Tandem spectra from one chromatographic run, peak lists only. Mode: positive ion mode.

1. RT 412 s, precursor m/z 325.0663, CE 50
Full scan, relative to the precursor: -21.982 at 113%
strong (>30%): 99.452 174.050

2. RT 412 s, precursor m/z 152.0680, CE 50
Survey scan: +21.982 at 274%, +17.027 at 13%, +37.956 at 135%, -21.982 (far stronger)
strong (>30%): 56.920 87.974 89.071 152.071

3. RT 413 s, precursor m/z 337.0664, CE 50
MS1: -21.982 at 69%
strong (>30%): 57.268 59.038 67.349 113.044 333.038

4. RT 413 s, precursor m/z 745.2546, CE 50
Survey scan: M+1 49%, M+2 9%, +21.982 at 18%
strong (>30%): 497.141 498.151 557.161 616.174
medium (5-30%): 139.033 144.884 424.676 483.127

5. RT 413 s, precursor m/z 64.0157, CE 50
strong (>30%): 45.391 50.533 58.401

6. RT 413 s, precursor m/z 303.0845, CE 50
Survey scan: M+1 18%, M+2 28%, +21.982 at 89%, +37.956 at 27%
strong (>30%): 55.161 84.081 105.003 110.676 193.686 233.341

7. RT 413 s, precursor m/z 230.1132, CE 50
strong (>30%): 58.065 60.081 70.065 71.069 142.087 143.090 153.980 162.995 230.114

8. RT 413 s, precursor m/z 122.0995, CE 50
strong (>30%): 75.091 122.097
medium (5-30%): 76.094 85.031

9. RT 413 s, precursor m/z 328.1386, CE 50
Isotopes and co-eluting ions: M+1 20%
strong (>30%): 57.033 61.950 87.086 102.904 113.902 269.215

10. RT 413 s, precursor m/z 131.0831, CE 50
strong (>30%): 85.084
medium (5-30%): 84.081

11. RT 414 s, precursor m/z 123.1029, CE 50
strong (>30%): 76.094
medium (5-30%): 59.068 123.103
weak (<5%): 80.049

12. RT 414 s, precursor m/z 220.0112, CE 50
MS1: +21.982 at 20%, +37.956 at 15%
strong (>30%): 79.912 97.636

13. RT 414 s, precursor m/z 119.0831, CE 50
strong (>30%): 73.084
medium (5-30%): 56.058 72.081
weak (<5%): 55.054

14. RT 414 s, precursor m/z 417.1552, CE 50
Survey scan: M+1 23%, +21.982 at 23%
strong (>30%): 72.081 84.081 146.180 156.011 198.081 210.082

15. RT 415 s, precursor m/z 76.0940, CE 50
strong (>30%): 59.068 76.094
medium (5-30%): 60.067
weak (<5%): 49.050 69.263

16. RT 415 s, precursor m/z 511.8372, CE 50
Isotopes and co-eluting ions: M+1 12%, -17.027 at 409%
strong (>30%): 59.995 153.166 217.130 300.846 358.372 359.235

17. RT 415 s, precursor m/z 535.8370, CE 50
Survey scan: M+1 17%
strong (>30%): 65.341 77.642 98.682 209.299 227.026 267.625 405.571

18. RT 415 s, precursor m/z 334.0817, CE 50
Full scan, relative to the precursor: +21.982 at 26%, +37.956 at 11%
strong (>30%): 50.027 72.081 91.054 198.080 230.105

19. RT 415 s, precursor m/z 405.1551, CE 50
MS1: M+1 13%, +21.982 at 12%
strong (>30%): 74.037 108.048 144.011 198.081

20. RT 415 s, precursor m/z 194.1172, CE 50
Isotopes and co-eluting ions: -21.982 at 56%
strong (>30%): 58.065 135.044 194.119
medium (5-30%): 70.065 88.076 107.050 129.044 132.102 150.112

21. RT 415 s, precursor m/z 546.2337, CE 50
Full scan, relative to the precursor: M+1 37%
strong (>30%): 84.985 89.106 168.959 210.083 430.934 466.443

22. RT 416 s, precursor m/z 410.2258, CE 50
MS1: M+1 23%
strong (>30%): 53.207 58.206 61.335 64.649 124.631 299.142

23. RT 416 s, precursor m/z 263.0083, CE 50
strong (>30%): 62.096 66.357 68.052 79.035 95.181 102.304 111.667

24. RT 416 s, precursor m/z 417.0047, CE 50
strong (>30%): 51.380 81.058 82.419 135.658 148.265 210.082 279.378

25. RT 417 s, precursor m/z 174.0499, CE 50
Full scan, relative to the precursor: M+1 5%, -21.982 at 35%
strong (>30%): 114.091 174.050
medium (5-30%): 58.065 110.998 120.029

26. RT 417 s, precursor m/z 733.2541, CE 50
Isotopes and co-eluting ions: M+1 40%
strong (>30%): 498.150 557.167 616.172
medium (5-30%): 97.108 119.120 182.965 275.903

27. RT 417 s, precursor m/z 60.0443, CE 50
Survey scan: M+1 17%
strong (>30%): 43.018 60.044
weak (<5%): 41.553 42.034

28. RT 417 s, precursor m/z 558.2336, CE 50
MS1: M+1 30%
strong (>30%): 100.996 107.825 208.470

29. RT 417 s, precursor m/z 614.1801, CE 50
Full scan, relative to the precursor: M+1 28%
strong (>30%): 495.146 496.156 555.166 614.184
medium (5-30%): 65.072 89.060 99.858 152.050 241.085 286.091 372.257 481.127

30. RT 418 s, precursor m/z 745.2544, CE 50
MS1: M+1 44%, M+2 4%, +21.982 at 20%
strong (>30%): 497.144 498.149 557.162 616.177
medium (5-30%): 108.049 114.896 161.144 166.863 261.748 319.058 483.130 494.865 539.081

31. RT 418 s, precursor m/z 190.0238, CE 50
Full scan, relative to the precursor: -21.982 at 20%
strong (>30%): 45.326 71.459 73.606 74.629 119.357 135.293 182.113

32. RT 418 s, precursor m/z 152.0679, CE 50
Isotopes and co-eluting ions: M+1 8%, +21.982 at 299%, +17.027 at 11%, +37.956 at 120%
strong (>30%): 54.330 75.086 152.070

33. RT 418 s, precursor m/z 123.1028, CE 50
strong (>30%): 76.094
medium (5-30%): 59.068
weak (<5%): 42.038 51.031 80.050 100.094 123.103

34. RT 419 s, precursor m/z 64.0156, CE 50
strong (>30%): 58.898

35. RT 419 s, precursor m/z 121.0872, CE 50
strong (>30%): 74.078
medium (5-30%): 121.087
weak (<5%): 42.708 46.521 63.724 65.634 67.505 74.913 75.186 94.598

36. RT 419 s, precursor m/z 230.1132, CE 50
strong (>30%): 58.065 60.081 70.065 115.930 143.090 195.183

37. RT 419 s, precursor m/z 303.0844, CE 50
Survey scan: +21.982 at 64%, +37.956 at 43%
strong (>30%): 84.081 129.006 151.910 162.856 218.186 280.235

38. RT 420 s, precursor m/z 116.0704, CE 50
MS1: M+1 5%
strong (>30%): 70.065 116.071

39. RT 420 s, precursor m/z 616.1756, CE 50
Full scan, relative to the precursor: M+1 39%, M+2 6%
strong (>30%): 497.142 498.150 557.163 616.175
medium (5-30%): 468.104 482.118 483.125
weak (<5%): 88.081 382.459 467.098 471.126 481.109 484.122 496.133 498.056 498.221

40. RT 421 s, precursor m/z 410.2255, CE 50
strong (>30%): 51.814 66.774 172.382 253.904

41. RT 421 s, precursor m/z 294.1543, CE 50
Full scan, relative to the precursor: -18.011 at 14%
strong (>30%): 63.717 78.161 94.717 125.872 141.400 273.399

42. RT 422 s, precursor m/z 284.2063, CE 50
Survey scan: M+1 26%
strong (>30%): 56.582 60.276 64.610 95.723 129.718 162.465 223.334 260.573

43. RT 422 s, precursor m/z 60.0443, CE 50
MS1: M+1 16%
strong (>30%): 43.018 60.044
weak (<5%): 42.034

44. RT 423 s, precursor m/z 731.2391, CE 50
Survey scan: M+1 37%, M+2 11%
strong (>30%): 497.142 498.150 557.166 616.180
medium (5-30%): 277.188 297.759 516.745

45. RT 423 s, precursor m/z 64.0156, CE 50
strong (>30%): 42.547 58.930

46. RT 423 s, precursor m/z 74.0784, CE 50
strong (>30%): 46.065
medium (5-30%): 56.049

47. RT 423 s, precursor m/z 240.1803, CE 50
strong (>30%): 52.675 62.226 63.592 64.918

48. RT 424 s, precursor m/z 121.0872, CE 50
strong (>30%): 74.078 121.087

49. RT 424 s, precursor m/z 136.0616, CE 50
strong (>30%): 136.062
medium (5-30%): 47.437

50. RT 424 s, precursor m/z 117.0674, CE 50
strong (>30%): 71.068
medium (5-30%): 70.065
weak (<5%): 72.081 100.112

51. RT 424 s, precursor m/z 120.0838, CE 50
strong (>30%): 73.075 74.078 120.083
medium (5-30%): 95.032 102.922

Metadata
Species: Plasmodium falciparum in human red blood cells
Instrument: Thermo Orbitrap Exploris 240
Sample: health: infected; treatment: vehicle (DMSO); material: red blood cells; strain: PfD7-GFP; time: 12 h; chromatography: HILIC; Atlantis Premier BEH Z-HILIC (100 x 2.1mm, 1.7um)
Title: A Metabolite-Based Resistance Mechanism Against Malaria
